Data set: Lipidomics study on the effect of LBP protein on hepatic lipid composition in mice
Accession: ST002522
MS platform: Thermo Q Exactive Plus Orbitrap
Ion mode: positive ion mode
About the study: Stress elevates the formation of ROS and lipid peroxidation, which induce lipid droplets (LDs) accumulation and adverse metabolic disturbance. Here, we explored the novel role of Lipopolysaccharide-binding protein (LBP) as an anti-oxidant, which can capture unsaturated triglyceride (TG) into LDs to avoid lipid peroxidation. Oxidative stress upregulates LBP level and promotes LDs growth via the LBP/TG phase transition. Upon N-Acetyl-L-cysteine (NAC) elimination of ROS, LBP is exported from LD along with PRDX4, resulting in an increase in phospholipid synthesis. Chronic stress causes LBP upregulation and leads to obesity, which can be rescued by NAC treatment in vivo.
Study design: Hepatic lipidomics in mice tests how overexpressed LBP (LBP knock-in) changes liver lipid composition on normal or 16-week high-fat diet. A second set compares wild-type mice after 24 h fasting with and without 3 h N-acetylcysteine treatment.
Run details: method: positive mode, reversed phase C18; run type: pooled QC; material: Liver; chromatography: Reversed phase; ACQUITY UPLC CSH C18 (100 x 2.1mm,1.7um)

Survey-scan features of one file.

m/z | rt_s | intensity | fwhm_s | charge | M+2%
888.802 | 1030 | 3.7e6 | 6 | - | -
1038.945 | 1031 | 3.0e6 | 7 | 1 | -
238.961 | 1031 | 1.5e6 | 7 | - | -
222.952 | 1032 | 1.1e7 | 5 | - | -
959.805 | 1032 | 6.8e6 | 8 | - | -
921.793 | 1032 | 6.6e6 | 6 | - | -
617.553 | 1032 | 5.5e6 | 5 | - | -
229.206 | 1032 | 4.1e6 | 5 | - | -
1749.588 | 1032 | 3.5e6 | 4 | 1 | -
238.710 | 1032 | 2.5e6 | 9 | - | -
229.457 | 1032 | 2.3e6 | 5 | - | -
863.792 | 1032 | 2.1e6 | 7 | - | -
869.762 | 1033 | 8.3e6 | 4 | 1 | 28
222.709 | 1033 | 7.2e6 | 5 | - | -
949.902 | 1033 | 5.5e6 | 5 | - | -
216.198 | 1033 | 5.4e6 | 5 | - | -
565.521 | 1033 | 5.2e6 | 5 | - | -
222.959 | 1033 | 4.6e6 | 4 | - | -
216.449 | 1033 | 3.3e6 | 4 | - | -
216.204 | 1033 | 3.1e6 | 4 | - | -
1724.575 | 1033 | 2.4e6 | 5 | - | -
911.750 | 1033 | 2.2e6 | 4 | - | -
1025.935 | 1033 | 2.0e6 | 7 | - | -
216.455 | 1033 | 1.7e6 | 4 | - | -
834.794 | 1034 | 1.1e7 | 5 | 1 | -
922.792 | 1034 | 9.0e6 | 8 | 1 | -
1006.882 | 1034 | 8.5e6 | 8 | 1 | 34
910.823 | 1034 | 3.4e6 | 8 | - | -
822.756 | 1034 | 2.8e6 | 10 | - | -
909.871 | 1034 | 2.1e6 | 7 | - | -
1755.544 | 1034 | 1.8e6 | 5 | - | -
209.694 | 1034 | 1.5e6 | 4 | - | -
218.694 | 1034 | 1.3e6 | 5 | - | -
327.254 | 1034 | 1.2e6 | 7 | - | -
847.760 | 1035 | 4.9e6 | 12 | - | -
925.808 | 1035 | 3.7e6 | 11 | - | -
884.809 | 1035 | 3.6e6 | 4 | - | -
855.743 | 1035 | 2.7e6 | 10 | - | -
383.332 | 1035 | 2.7e6 | 10 | - | -
985.820 | 1035 | 2.4e6 | 6 | - | -
295.228 | 1035 | 1.5e6 | 6 | - | -
950.821 | 1035 | 1.4e6 | 7 | - | -
914.894 | 1036 | 1.2e7 | 5 | 1 | -
960.813 | 1036 | 5.5e6 | 9 | 1 | -
968.865 | 1036 | 4.1e6 | 6 | 1 | -
612.560 | 1036 | 1.5e6 | 6 | - | -
269.227 | 1037 | 3.9e6 | 5 | - | -
232.960 | 1038 | 1.2e7 | 5 | - | -
232.716 | 1038 | 9.8e6 | 6 | - | -
1791.637 | 1038 | 6.6e6 | 5 | 1 | -
232.967 | 1038 | 6.5e6 | 5 | - | -
219.959 | 1040 | 8.9e6 | 5 | - | -
213.204 | 1042 | 1.2e7 | 6 | - | -
213.448 | 1042 | 1.1e7 | 5 | - | -
213.455 | 1042 | 6.6e6 | 5 | - | -
780.784 | 1043 | 1.1e7 | 5 | 1 | -
763.757 | 1043 | 1.0e7 | 5 | 1 | -
883.775 | 1043 | 9.0e6 | 9 | 1 | -
912.840 | 1043 | 5.6e6 | 10 | 1 | -
938.857 | 1043 | 2.8e6 | 3 | - | -
922.790 | 1045 | 1.2e7 | 6 | 1 | -
822.757 | 1045 | 1.1e7 | 6 | 1 | -
896.774 | 1045 | 9.1e6 | 7 | - | -
870.759 | 1045 | 7.3e6 | 3 | - | -
981.872 | 1045 | 4.9e6 | 5 | - | -
920.772 | 1045 | 3.5e6 | 6 | - | -
891.823 | 1045 | 3.2e6 | 4 | - | -
1006.885 | 1045 | 3.0e6 | 4 | - | -
219.198 | 1045 | 2.9e6 | 8 | - | -
860.772 | 1045 | 2.4e6 | 6 | - | -
219.449 | 1045 | 2.2e6 | 6 | - | -
1008.899 | 1046 | 5.5e6 | 10 | 1 | -
950.824 | 1046 | 3.6e6 | 6 | - | -
961.822 | 1046 | 3.3e6 | 5 | - | -
297.244 | 1046 | 1.4e6 | 7 | - | -
269.212 | 1046 | 1.2e6 | 7 | - | -
663.457 | 1046 | 1.1e6 | 5 | - | -
970.883 | 1047 | 5.5e6 | 7 | 1 | -
229.710 | 1047 | 2.9e6 | 4 | - | -
619.568 | 1047 | 2.8e6 | 4 | - | -
223.206 | 1047 | 2.4e6 | 4 | - | -
229.960 | 1047 | 1.9e6 | 5 | - | -
987.839 | 1047 | 1.6e6 | 5 | - | -
638.575 | 1047 | 1.0e6 | 6 | - | -
355.286 | 1047 | 8.0e5 | 7 | - | -
563.542 | 1048 | 1.1e7 | 4 | 1 | -
897.789 | 1048 | 7.7e6 | 3 | - | -
925.809 | 1048 | 7.0e6 | 6 | - | -
537.526 | 1048 | 6.0e6 | 5 | 1 | -
589.558 | 1048 | 4.3e6 | 5 | 1 | -
882.764 | 1048 | 3.9e6 | 7 | - | -
593.553 | 1048 | 3.5e6 | 5 | 1 | -
879.743 | 1048 | 3.1e6 | 6 | - | -
216.702 | 1048 | 2.1e6 | 4 | - | -
855.744 | 1048 | 1.8e6 | 8 | - | -
841.766 | 1048 | 1.6e6 | 4 | - | -
1034.915 | 1048 | 1.4e6 | 7 | - | -
216.953 | 1048 | 1.2e6 | 4 | - | -
871.775 | 1049 | 6.1e6 | 4 | - | -
810.794 | 1049 | 5.8e6 | 4 | 1 | -
